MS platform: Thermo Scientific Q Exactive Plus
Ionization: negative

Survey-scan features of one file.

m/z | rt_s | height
491.9334 | 1084 | 3.4e5
232.9314 | 1084 | 2.9e5
325.9065 | 1084 | 2.8e5
401.9251 | 1084 | 2.4e5
559.9207 | 1084 | 2.2e5
257.9192 | 1084 | 2.1e5
469.9129 | 1084 | 1.9e5
533.2919 | 1084 | 1.9e5
129.9363 | 1084 | 1.8e5
229.9373 | 1084 | 1.6e5
772.5805 | 1084 | 1.6e5
137.0356 | 1084 | 1.4e5
128.9597 | 1084 | 1.3e5
357.8774 | 1084 | 1.0e5
289.8906 | 1084 | 1.0e5
714.5074 | 1084 | 1.0e5
695.8954 | 1084 | 9.9e4
1020.7896 | 1084 | 9.6e4
155.8743 | 1085 | 1.0e6
136.8631 | 1085 | 8.0e5
157.8722 | 1085 | 5.7e5
796.5580 | 1085 | 5.4e5
599.3206 | 1085 | 4.4e5
810.5739 | 1085 | 3.9e5
362.8756 | 1085 | 3.0e5
258.9160 | 1085 | 2.9e5
483.2731 | 1085 | 1.9e5
159.8696 | 1085 | 1.3e5
138.8602 | 1085 | 1.2e5
824.5901 | 1085 | 1.1e5
146.9233 | 1086 | 8.4e5
90.9336 | 1086 | 2.7e5
621.4374 | 1086 | 1.7e5
338.8592 | 1086 | 1.3e5
340.8603 | 1086 | 1.1e5
342.8551 | 1086 | 1.1e5
126.8811 | 1086 | 6.0e5
170.8710 | 1086 | 5.6e5
172.8680 | 1086 | 3.8e5
128.8781 | 1086 | 3.6e5
180.8998 | 1086 | 2.9e5
390.8704 | 1086 | 2.3e5
136.9098 | 1086 | 1.4e5
170.8334 | 1086 | 1.3e5
167.8891 | 1086 | 1.3e5
215.8686 | 1087 | 7.4e5
209.8340 | 1087 | 7.4e5
201.8023 | 1087 | 6.5e5
125.8732 | 1087 | 6.0e5
244.8508 | 1087 | 5.3e5
92.9281 | 1087 | 5.2e5
246.8479 | 1087 | 4.8e5
217.8657 | 1087 | 4.8e5
127.8703 | 1087 | 3.7e5
158.8468 | 1087 | 3.6e5
136.8946 | 1087 | 2.6e5
255.8224 | 1087 | 2.4e5
163.8470 | 1087 | 2.4e5
221.9030 | 1087 | 2.2e5
257.8195 | 1087 | 2.2e5
161.8500 | 1087 | 2.1e5
161.8426 | 1087 | 1.8e5
203.8445 | 1087 | 1.4e5
153.8687 | 1087 | 1.3e5
166.8332 | 1087 | 1.0e5
254.8797 | 1088 | 1.7e5
165.8919 | 1088 | 1.5e5
248.8449 | 1088 | 1.3e5
256.8768 | 1089 | 1.1e5
146.9660 | 1089 | 1.0e6
187.8612 | 1089 | 4.6e5
168.9868 | 1089 | 1.7e5
101.9809 | 1090 | 3.4e5
197.9634 | 1091 | 1.6e5
102.9488 | 1092 | 1.5e5
264.9085 | 1092 | 9.9e4
197.8900 | 1093 | 1.2e5
185.9499 | 1093 | 1.1e5
225.8976 | 1093 | 2.2e5
146.9387 | 1094 | 7.6e5
117.9287 | 1094 | 3.8e5
114.9341 | 1094 | 1.7e5
206.9729 | 1095 | 3.3e5
178.9780 | 1097 | 3.7e5
146.9660 | 1105 | 9.5e5
146.9661 | 1112 | 9.2e5
146.9660 | 1115 | 9.0e5
96.9601 | 1120 | 2.0e5
146.9661 | 1147 | 5.9e5
146.9661 | 1151 | 5.3e5
146.9661 | 1157 | 4.8e5
112.9857 | 1164 | 7.0e5
88.9881 | 1170 | 2.1e5
112.9857 | 1172 | 6.6e5
121.0296 | 1177 | 1.8e5
96.9602 | 1181 | 1.4e5
146.9661 | 1181 | 3.3e5
88.9882 | 1182 | 3.3e5
91.0037 | 1182 | 1.4e5
88.9882 | 1186 | 3.7e5
96.9602 | 1189 | 1.2e5
88.9881 | 1192 | 4.3e5
96.9602 | 1198 | 1.4e5
